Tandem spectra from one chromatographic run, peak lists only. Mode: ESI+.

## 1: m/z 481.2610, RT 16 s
m/z 82.9443 (I=9)
m/z 86.0931 (I=5)
m/z 91.9623 (I=10)
m/z 210.1177 (I=12)
m/z 216.9205 (I=15)
m/z 226.0447 (I=4)
m/z 232.0888 (I=6)
m/z 249.0654 (I=8)
m/z 266.9184 (I=4)
m/z 266.9648 (I=7)
m/z 280.9079 (I=5)
m/z 299.1519 (I=7)
m/z 300.9327 (I=5)
m/z 317.1826 (I=7)
m/z 325.8869 (I=6)
m/z 345.0501 (I=5)
m/z 347.9673 (I=4)
m/z 352.9059 (I=7)
m/z 366.8633 (I=7)
m/z 412.0181 (I=6)
m/z 412.1692 (I=5)
m/z 415.8876 (I=5)
m/z 422.1944 (I=5)
m/z 440.1875 (I=6)
m/z 452.0265 (I=5)
m/z 459.8525 (I=5)
m/z 478.2421 (I=5)
m/z 481.2642 (I=100)

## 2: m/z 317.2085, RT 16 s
m/z 115.0558 (I=13)
m/z 131.0685 (I=9)
m/z 188.9714 (I=10)
m/z 195.0830 (I=7)
m/z 232.1267 (I=10)
m/z 234.1684 (I=7)
m/z 239.0607 (I=9)
m/z 255.0126 (I=8)
m/z 261.1334 (I=17)
m/z 265.9027 (I=5)
m/z 266.9943 (I=7)
m/z 268.9329 (I=9)
m/z 315.1981 (I=18)
m/z 317.2076 (I=100)

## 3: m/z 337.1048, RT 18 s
m/z 141.0908 (I=12)
m/z 181.1590 (I=7)
m/z 209.0807 (I=8)
m/z 255.1231 (I=12)
m/z 277.2120 (I=8)
m/z 281.1404 (I=7)
m/z 283.1484 (I=4)
m/z 318.0367 (I=7)
m/z 319.1235 (I=11)
m/z 337.1067 (I=100)

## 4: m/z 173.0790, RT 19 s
m/z 84.9592 (I=14)
m/z 102.9730 (I=9)
m/z 117.9386 (I=12)
m/z 126.9504 (I=12)
m/z 132.9023 (I=8)
m/z 143.9905 (I=13)
m/z 149.9370 (I=5)
m/z 156.9767 (I=8)
m/z 162.0066 (I=12)
m/z 173.0791 (I=100)

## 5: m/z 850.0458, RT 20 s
m/z 155.9819 (I=4)
m/z 236.9603 (I=6)
m/z 245.9356 (I=16)
m/z 246.9164 (I=5)
m/z 246.9329 (I=5)
m/z 248.9100 (I=5)
m/z 295.9653 (I=5)
m/z 297.9438 (I=6)
m/z 319.9319 (I=4)
m/z 319.9706 (I=5)
m/z 339.8746 (I=5)
m/z 369.9827 (I=4)
m/z 370.9705 (I=5)
m/z 409.9395 (I=5)
m/z 501.0341 (I=5)
m/z 543.9398 (I=7)
m/z 563.9770 (I=5)
m/z 584.9852 (I=5)
m/z 675.9816 (I=11)
m/z 676.9716 (I=5)
m/z 703.8306 (I=5)
m/z 718.2435 (I=5)
m/z 729.0906 (I=5)
m/z 807.8493 (I=6)
m/z 807.9985 (I=100)
m/z 809.0078 (I=7)
m/z 839.6641 (I=5)
m/z 850.0472 (I=7)

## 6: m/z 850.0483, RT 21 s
m/z 149.0167 (I=5)
m/z 216.9558 (I=5)
m/z 237.9572 (I=5)
m/z 242.9519 (I=5)
m/z 245.9474 (I=5)
m/z 248.9113 (I=5)
m/z 274.9806 (I=8)
m/z 299.9303 (I=6)
m/z 317.9336 (I=7)
m/z 339.9381 (I=5)
m/z 357.9530 (I=5)
m/z 431.9667 (I=6)
m/z 438.7442 (I=5)
m/z 451.9568 (I=10)
m/z 468.8399 (I=5)
m/z 471.9506 (I=5)
m/z 526.7665 (I=5)
m/z 543.9624 (I=5)
m/z 576.8594 (I=7)
m/z 655.3901 (I=5)
m/z 707.7097 (I=5)
m/z 777.8047 (I=6)
m/z 789.8757 (I=5)
m/z 807.9954 (I=100)
m/z 809.0051 (I=24)
m/z 809.8859 (I=7)
m/z 810.9894 (I=5)
m/z 850.0438 (I=21)

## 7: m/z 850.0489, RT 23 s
m/z 133.0170 (I=13)
m/z 212.0244 (I=7)
m/z 233.0728 (I=7)
m/z 234.9628 (I=10)
m/z 245.9433 (I=11)
m/z 258.9575 (I=10)
m/z 267.9097 (I=6)
m/z 282.9337 (I=8)
m/z 344.9407 (I=6)
m/z 359.9492 (I=7)
m/z 432.9493 (I=9)
m/z 471.9759 (I=5)
m/z 501.0070 (I=7)
m/z 514.9310 (I=8)
m/z 602.7392 (I=9)
m/z 618.6881 (I=5)
m/z 622.7353 (I=7)
m/z 675.9824 (I=28)
m/z 679.9516 (I=6)
m/z 696.2970 (I=7)
m/z 715.7682 (I=5)
m/z 776.6194 (I=5)
m/z 779.1352 (I=6)
m/z 786.0642 (I=6)
m/z 807.9959 (I=100)
m/z 808.9639 (I=17)
m/z 809.0124 (I=17)
m/z 850.0567 (I=10)

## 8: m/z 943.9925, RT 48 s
m/z 317.2150 (I=6)
m/z 534.8585 (I=7)
m/z 612.6960 (I=8)
m/z 632.8140 (I=7)
m/z 661.7736 (I=10)
m/z 724.3134 (I=7)
m/z 739.6520 (I=6)
m/z 774.1747 (I=10)
m/z 788.8134 (I=5)
m/z 821.1559 (I=9)
m/z 836.7180 (I=8)
m/z 862.6333 (I=5)
m/z 888.5491 (I=8)
m/z 923.7357 (I=6)
m/z 940.9604 (I=8)
m/z 943.9882 (I=100)

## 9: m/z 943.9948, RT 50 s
m/z 211.1307 (I=8)
m/z 393.8447 (I=8)
m/z 617.6226 (I=5)
m/z 628.6481 (I=5)
m/z 668.6271 (I=8)
m/z 686.2421 (I=8)
m/z 701.6249 (I=8)
m/z 737.7705 (I=12)
m/z 775.6658 (I=12)
m/z 796.7856 (I=7)
m/z 797.5859 (I=9)
m/z 834.5508 (I=9)
m/z 847.7399 (I=6)
m/z 861.7040 (I=8)
m/z 922.0430 (I=6)
m/z 939.4389 (I=11)
m/z 943.9850 (I=100)

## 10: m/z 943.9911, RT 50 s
m/z 469.9758 (I=9)
m/z 546.7941 (I=5)
m/z 591.7368 (I=9)
m/z 619.9224 (I=7)
m/z 636.7817 (I=5)
m/z 648.7076 (I=5)
m/z 660.8203 (I=7)
m/z 692.7052 (I=5)
m/z 701.2128 (I=9)
m/z 765.7523 (I=6)
m/z 805.5305 (I=9)
m/z 809.6968 (I=9)
m/z 832.8240 (I=6)
m/z 836.6738 (I=5)
m/z 897.9808 (I=6)
m/z 900.8579 (I=12)
m/z 929.9903 (I=9)
m/z 940.9852 (I=11)
m/z 943.9932 (I=100)

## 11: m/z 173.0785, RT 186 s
m/z 101.0209 (I=8)
m/z 130.0490 (I=6)
m/z 148.9985 (I=13)
m/z 150.0134 (I=26)
m/z 152.0631 (I=16)
m/z 159.1183 (I=9)
m/z 173.0794 (I=100)

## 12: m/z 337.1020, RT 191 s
m/z 169.0234 (I=16)
m/z 205.0118 (I=9)
m/z 206.0982 (I=8)
m/z 243.0059 (I=16)
m/z 244.9912 (I=17)
m/z 262.0692 (I=11)
m/z 262.9237 (I=6)
m/z 265.0660 (I=7)
m/z 271.9564 (I=14)
m/z 337.1024 (I=100)

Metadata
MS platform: maXis 4G
Run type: blank
Study: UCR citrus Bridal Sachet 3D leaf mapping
